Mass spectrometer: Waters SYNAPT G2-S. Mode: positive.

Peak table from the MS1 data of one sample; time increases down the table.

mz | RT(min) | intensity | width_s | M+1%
703.502 | 3.62 | 1.5e2 | 6 | -
413.260 | 3.63 | 1.2e2 | 5 | -
487.501 | 3.65 | 3.3e2 | 14 | -
189.115 | 3.65 | 1.8e2 | 14 | -
780.233 | 3.65 | 1.7e2 | 6 | -
763.217 | 3.65 | 1.2e2 | 8 | -
687.205 | 3.67 | 2.2e2 | 9 | -
688.189 | 3.67 | 2.2e2 | 19 | -
687.185 | 3.67 | 1.7e2 | 9 | -
348.321 | 3.68 | 2.8e2 | 13 | -
183.196 | 3.68 | 2.2e2 | 7 | -
615.948 | 3.68 | 2.1e2 | 7 | -
192.112 | 3.68 | 2.1e2 | 8 | -
686.211 | 3.70 | 2.3e2 | 11 | -
144.928 | 3.72 | 2.8e2 | 8 | -
376.356 | 3.72 | 1.6e2 | 12 | -
459.464 | 3.72 | 1.5e2 | 11 | -
336.189 | 3.72 | 1.3e2 | 22 | -
207.125 | 3.72 | 1.2e2 | 17 | -
752.233 | 3.74 | 4.7e2 | 18 | 36
179.036 | 3.74 | 3.0e2 | 8 | -
181.032 | 3.74 | 1.8e2 | 7 | -
800.234 | 3.75 | 4.1e2 | 7 | -
802.249 | 3.75 | 2.7e2 | 10 | -
486.494 | 3.77 | 3.4e2 | 9 | -
354.284 | 3.80 | 3.1e2 | 6 | -
693.171 | 3.80 | 1.9e2 | 8 | -
189.170 | 3.80 | 1.8e2 | 8 | -
280.094 | 3.80 | 1.5e2 | 8 | -
694.180 | 3.80 | 1.4e2 | 10 | -
165.113 | 3.82 | 2.9e2 | 7 | -
711.199 | 3.83 | 1.9e2 | 9 | -
761.224 | 3.83 | 1.9e2 | 7 | -
413.265 | 3.83 | 1.7e2 | 28 | -
686.201 | 3.85 | 4.7e2 | 8 | -
230.141 | 3.85 | 3.7e2 | 15 | -
126.055 | 3.85 | 2.1e2 | 11 | -
349.328 | 3.85 | 1.8e2 | 8 | -
359.244 | 3.87 | 1.6e2 | 5 | -
375.209 | 3.88 | 2.3e2 | 6 | -
242.282 | 3.90 | 1.2e2 | 7 | -
169.133 | 3.92 | 3.7e2 | 14 | -
306.301 | 3.92 | 2.3e2 | 9 | -
375.213 | 3.92 | 2.2e2 | 17 | -
551.631 | 3.92 | 1.4e2 | 22 | -
320.293 | 3.92 | 1.4e2 | 7 | -
173.078 | 3.92 | 1.4e2 | 14 | -
833.230 | 3.94 | 3.9e2 | 4 | -
159.009 | 3.94 | 3.0e2 | 5 | -
257.966 | 3.94 | 1.3e2 | 6 | -
268.300 | 3.95 | 3.4e2 | 16 | -
711.209 | 3.95 | 2.4e2 | 13 | -
247.002 | 3.95 | 1.4e2 | 7 | -
436.943 | 3.97 | 1.7e2 | 14 | -
125.090 | 3.97 | 1.4e2 | 11 | -
487.508 | 3.99 | 2.4e2 | 9 | -
165.103 | 3.99 | 1.3e2 | 7 | -
138.055 | 4.00 | 2.8e2 | 21 | -
836.235 | 4.00 | 1.4e2 | 12 | -
176.875 | 4.02 | 1.7e2 | 10 | -
213.112 | 4.02 | 1.6e2 | 37 | -
297.140 | 4.02 | 1.6e2 | 8 | -
835.243 | 4.04 | 2.2e2 | 24 | -
571.424 | 4.04 | 1.5e2 | 11 | -
752.221 | 4.07 | 2.6e2 | 6 | -
388.396 | 4.07 | 2.2e2 | 10 | -
297.147 | 4.08 | 1.9e2 | 8 | -
160.901 | 4.08 | 1.6e2 | 17 | -
142.035 | 4.10 | 2.8e2 | 16 | -
835.227 | 4.10 | 2.5e2 | 11 | -
686.190 | 4.10 | 2.3e2 | 8 | 48
359.243 | 4.10 | 1.6e2 | 5 | -
102.968 | 4.12 | 3.0e2 | 35 | -
312.191 | 4.12 | 1.3e2 | 20 | -
297.144 | 4.14 | 4.6e2 | 6 | -
611.187 | 4.14 | 1.9e2 | 10 | -
280.094 | 4.14 | 1.7e2 | 18 | -
194.156 | 4.14 | 1.3e2 | 8 | -
685.206 | 4.15 | 4.3e2 | 20 | -
752.240 | 4.15 | 3.9e2 | 7 | -
420.969 | 4.15 | 2.8e2 | 15 | -
125.026 | 4.15 | 2.7e2 | 13 | -
760.224 | 4.17 | 4.5e2 | 7 | -
268.300 | 4.17 | 3.9e2 | 18 | -
759.227 | 4.17 | 3.9e2 | 5 | -
217.105 | 4.17 | 3.4e2 | 6 | -
156.065 | 4.17 | 2.9e2 | 23 | -
183.193 | 4.17 | 2.2e2 | 8 | -
226.107 | 4.17 | 2.2e2 | 8 | -
322.987 | 4.17 | 1.9e2 | 18 | -
273.165 | 4.17 | 1.6e2 | 9 | -
230.142 | 4.19 | 2.8e2 | 12 | -
257.968 | 4.19 | 2.4e2 | 15 | -
332.300 | 4.19 | 1.5e2 | 12 | -
715.156 | 4.19 | 1.4e2 | 18 | -
209.201 | 4.19 | 1.2e2 | 10 | -
209.173 | 4.19 | 1.2e2 | 22 | -
359.238 | 4.20 | 2.9e2 | 14 | -
148.088 | 4.20 | 2.3e2 | 6 | -
128.954 | 4.20 | 1.6e2 | 7 | -
